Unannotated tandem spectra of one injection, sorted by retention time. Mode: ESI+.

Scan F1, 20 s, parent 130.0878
1. 65.9701;4
2. 83.0761;7
3. 84.0822;100
4. 84.1028;11
5. 84.1160;7
6. 85.0846;13
7. 86.0804;8
8. 87.9128;5

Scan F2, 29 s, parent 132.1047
1. 79.0604;12
2. 84.9016;7
3. 86.0980;100
4. 87.0458;8
5. 87.1010;19
6. 97.0596;12

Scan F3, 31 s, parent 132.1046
1. 85.8698;10
2. 86.0265;10
3. 86.0969;100
4. 87.1014;13

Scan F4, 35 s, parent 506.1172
1. 91.0560;8
2. 112.0522;6
3. 119.0503;20
4. 123.0432;19
5. 136.0757;90
6. 137.0792;14
7. 144.0664;6
8. 147.0437;15
9. 164.9941;7
10. 165.0550;100
11. 165.0970;8
12. 165.1583;7
13. 166.0578;18
14. 182.0819;75
15. 183.0843;19
16. 238.0318;7
17. 304.0452;6
18. 326.0877;7

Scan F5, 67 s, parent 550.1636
1. 121.0839;10
2. 176.0155;50
3. 178.0142;16
4. 192.0123;15
5. 196.0307;10
6. 220.0047;24
7. 222.0210;32
8. 223.0183;12
9. 238.0155;69
10. 337.0884;11
11. 339.0797;46
12. 340.0754;13
13. 367.0744;53
14. 368.0735;13
15. 384.0904;20
16. 385.0840;100
17. 386.0865;21
18. 387.0894;16

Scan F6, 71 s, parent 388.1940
1. 107.0494;2
2. 120.0806;100
3. 120.1164;3
4. 121.0834;9
5. 122.0882;2
6. 131.0500;9
7. 144.9768;2
8. 148.0792;3
9. 149.0607;8
10. 150.0591;3
11. 166.0586;3
12. 166.0863;57
13. 167.0862;14
14. 175.9959;3
15. 179.9882;2
16. 201.0889;3
17. 207.0794;3
18. 220.9052;3

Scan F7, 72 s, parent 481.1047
1. 120.0797;28
2. 122.0265;30
3. 129.0648;23
4. 130.0512;27
5. 139.9999;23
6. 153.0664;23
7. 155.0801;28
8. 166.0841;28
9. 173.0880;26
10. 184.0621;43
11. 195.0229;26
12. 199.0686;22
13. 203.0483;41
14. 231.0427;100
15. 251.0690;39
16. 263.0110;22
17. 335.0326;32
18. 352.0610;39

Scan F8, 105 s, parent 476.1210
1. 122.0274;23
2. 135.0305;7
3. 139.0342;11
4. 145.0274;12
5. 149.0050;9
6. 155.0454;9
7. 159.0045;8
8. 163.0391;100
9. 163.0845;7
10. 164.0442;10
11. 165.0660;10
12. 172.9756;10
13. 179.0425;10
14. 186.9852;7
15. 289.9993;7
16. 343.0352;9
17. 417.1617;7
18. 435.1138;8

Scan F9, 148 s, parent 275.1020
1. 144.0899;14
2. 162.0541;17
3. 163.0561;15
4. 164.9460;12
5. 169.1063;13
6. 172.0413;14
7. 176.0691;41
8. 183.0583;18
9. 183.8743;13
10. 186.0565;23
11. 201.0606;25
12. 202.0869;61
13. 203.0837;28
14. 213.0603;20
15. 228.0749;100
16. 229.0812;16
17. 230.0936;16
18. 231.1120;22

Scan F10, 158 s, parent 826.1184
1. 188.0706;38
2. 189.0735;4
3. 205.0972;20
4. 206.0980;3
5. 622.0295;100
6. 623.0294;13
7. 624.0345;3

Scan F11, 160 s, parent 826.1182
1. 188.0707;36
2. 189.0744;5
3. 205.0974;18
4. 206.1010;3
5. 540.0073;3
6. 622.0295;100
7. 623.0301;14
8. 624.0302;3

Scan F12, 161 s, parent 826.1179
1. 146.0587;2
2. 188.0703;47
3. 189.0743;6
4. 205.0968;20
5. 206.1010;3
6. 540.0027;2
7. 622.0280;100
8. 623.0301;17
9. 624.0351;3

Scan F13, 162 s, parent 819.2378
1. 146.0594;5
2. 188.0704;80
3. 189.0744;11
4. 205.0971;100
5. 206.0994;16
6. 409.1847;3

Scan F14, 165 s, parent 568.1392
1. 130.0511;23
2. 136.0397;32
3. 140.0148;32
4. 149.0406;17
5. 169.0392;17
6. 177.0326;88
7. 188.0703;45
8. 197.0411;19
9. 231.0433;100
10. 232.0485;18
11. 235.0230;18
12. 243.0424;41
13. 245.0577;29
14. 265.0341;22
15. 288.0633;21
16. 289.0455;16
17. 421.0844;29
18. 475.0887;16

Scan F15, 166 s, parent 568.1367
1. 130.0517;22
2. 136.0421;19
3. 141.0206;13
4. 177.0317;100
5. 178.0372;17
6. 181.0598;16
7. 185.0386;13
8. 188.0719;28
9. 193.0590;13
10. 205.1024;15
11. 215.0537;27
12. 231.0409;93
13. 235.0213;23
14. 243.0419;47
15. 245.0580;31
16. 306.0771;17
17. 346.0591;13
18. 421.0893;48

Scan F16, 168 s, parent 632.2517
1. 118.0682;14
2. 130.0672;14
3. 159.0974;14
4. 188.0702;100
5. 188.1154;12
6. 189.0219;13
7. 189.0717;27
8. 205.0965;24
9. 206.1006;11
10. 243.0354;23
11. 261.0569;38
12. 375.0595;11
13. 402.1166;14
14. 430.0994;16
15. 430.1269;17
16. 444.2404;11
17. 447.1299;58
18. 448.1305;33

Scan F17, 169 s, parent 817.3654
1. 132.0778;2
2. 144.0815;2
3. 146.0600;4
4. 159.0897;4
5. 188.0710;71
6. 189.0719;9
7. 205.0966;100
8. 206.1001;17
9. 409.1860;6
10. 410.1858;5

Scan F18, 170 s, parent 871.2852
1. 132.0854;15
2. 188.0279;11
3. 188.0724;29
4. 189.0794;14
5. 198.8984;13
6. 205.0951;43
7. 277.0242;23
8. 333.0360;20
9. 334.0481;12
10. 365.0311;12
11. 367.0429;12
12. 388.0765;12
13. 446.0706;14
14. 461.1127;14
15. 462.1046;15
16. 463.1049;100
17. 464.1086;42
18. 465.1046;47

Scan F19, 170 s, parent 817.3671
1. 146.0578;6
2. 159.0930;3
3. 188.0712;49
4. 189.0747;8
5. 190.0734;2
6. 205.0964;100
7. 206.0995;19
8. 207.1025;3
9. 409.1874;7

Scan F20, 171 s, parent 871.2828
1. 144.0815;11
2. 170.0512;11
3. 188.0711;34
4. 205.0950;24
5. 205.9877;10
6. 315.9995;10
7. 331.0282;12
8. 333.0367;12
9. 337.0622;10
10. 447.0856;12
11. 461.1115;24
12. 462.0919;14
13. 463.1080;100
14. 463.1793;12
15. 464.1058;47
16. 465.1069;26
17. 466.1255;26
18. 769.8928;11

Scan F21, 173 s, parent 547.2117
1. 130.0503;11
2. 130.0662;11
3. 144.0780;10
4. 146.0602;21
5. 156.0795;12
6. 166.0945;9
7. 188.0696;100
8. 189.0728;15
9. 205.0938;35
10. 213.0909;10
11. 221.0984;13
12. 231.0532;10
13. 231.0905;11
14. 237.0261;9
15. 249.1020;21
16. 325.0984;10
17. 435.1649;12
18. 528.1181;9

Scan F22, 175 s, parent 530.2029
1. 130.0630;12
2. 133.0813;14
3. 136.0498;13
4. 146.0578;18
5. 159.0915;19
6. 188.0716;100
7. 189.0708;23
8. 205.0963;20
9. 243.0439;21
10. 261.0546;20
11. 271.1544;15
12. 278.0670;13
13. 308.1214;11
14. 316.0721;13
15. 318.1346;17
16. 328.8881;10
17. 390.0739;10
18. 447.1314;15

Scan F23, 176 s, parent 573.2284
1. 132.0809;6
2. 146.0592;22
3. 159.0893;13
4. 184.9436;5
5. 188.0706;100
6. 189.0751;19
7. 189.1009;6
8. 205.0988;25
9. 209.9420;5
10. 261.0644;9
11. 272.9714;9
12. 300.0569;7
13. 306.9709;5
14. 309.1486;7
15. 317.9362;7
16. 344.0266;6
17. 413.1186;7
18. 497.1626;6

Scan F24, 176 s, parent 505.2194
1. 133.0814;2
2. 144.0798;8
3. 146.0602;19
4. 147.0600;4
5. 159.0927;7
6. 160.0845;2
7. 170.0556;3
8. 188.0705;100
9. 189.0755;11
10. 190.0767;5
11. 198.0750;2
12. 205.0005;2
13. 205.0965;20
14. 206.1040;6
15. 234.1149;2
16. 302.0247;3
17. 340.0955;2
18. 386.0750;3

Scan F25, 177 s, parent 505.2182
1. 130.0750;2
2. 132.0806;3
3. 144.0802;4
4. 146.0605;18
5. 159.0911;6
6. 160.0933;2
7. 170.0578;2
8. 175.0556;2
9. 188.0707;100
10. 189.0748;11
11. 205.0967;23
12. 206.0994;4

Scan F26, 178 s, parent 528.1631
1. 118.0652;3
2. 132.0817;8
3. 141.1082;4
4. 146.0594;11
5. 147.0652;4
6. 159.0908;8
7. 188.0711;100
8. 189.0737;15
9. 190.0773;2
10. 205.0957;18
11. 206.1037;3
12. 216.0240;3
13. 222.0347;3
14. 228.0879;2
15. 245.1111;3
16. 278.0638;2
17. 323.1055;3
18. 402.1212;3

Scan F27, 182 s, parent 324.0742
1. 104.0546;11
2. 108.9150;13
3. 129.0174;19
4. 130.0460;10
5. 138.0163;10
6. 156.0242;12
7. 164.0331;23
8. 170.0422;29
9. 176.0333;29
10. 186.0567;12
11. 188.0664;23
12. 194.0468;16
13. 194.1027;100
14. 195.1041;11
15. 200.1119;10
16. 212.0598;18
17. 222.0395;23
18. 230.0742;11

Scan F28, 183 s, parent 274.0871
1. 88.0220;10
2. 110.0232;11
3. 112.0373;10
4. 150.0189;10
5. 155.0642;10
6. 162.0531;12
7. 172.0945;15
8. 174.0542;23
9. 176.0753;11
10. 186.0590;38
11. 192.0621;12
12. 200.0813;20
13. 201.0654;34
14. 203.0826;31
15. 204.0862;11
16. 228.0775;100
17. 229.0737;17
18. 230.0925;21

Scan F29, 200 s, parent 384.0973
1. 84.0454;75
2. 130.0477;68
3. 136.0382;25
4. 140.0149;23
5. 163.9883;19
6. 177.0307;35
7. 179.0475;28
8. 181.0607;18
9. 185.0352;42
10. 199.0716;33
11. 231.0428;100
12. 235.0207;38
13. 243.0420;19
14. 257.0726;19
15. 265.0311;28
16. 288.0643;17
17. 291.0590;18
18. 308.0925;17

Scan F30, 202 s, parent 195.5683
1. 98.0488;23
2. 99.0570;47
3. 106.0435;34
4. 112.0473;27
5. 113.0550;100
6. 117.0563;15
7. 120.0626;17
8. 122.0594;23
9. 126.0567;20
10. 127.0616;34
11. 135.0743;19
12. 144.0427;18
13. 152.0631;15
14. 154.0644;31
15. 155.0714;20
16. 161.0712;15
17. 179.0730;15
18. 183.0653;18

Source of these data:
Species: Solanum tuberosum
Acquired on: maXis Impact
Flesh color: White
Method: C18 reversed-phase, positive polarity, maXis Impact
Treatment: raw (unprocessed)
Strain: Russet Burbank
Material: potato tuber
Data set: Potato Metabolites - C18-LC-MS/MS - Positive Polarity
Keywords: Potato metabolites
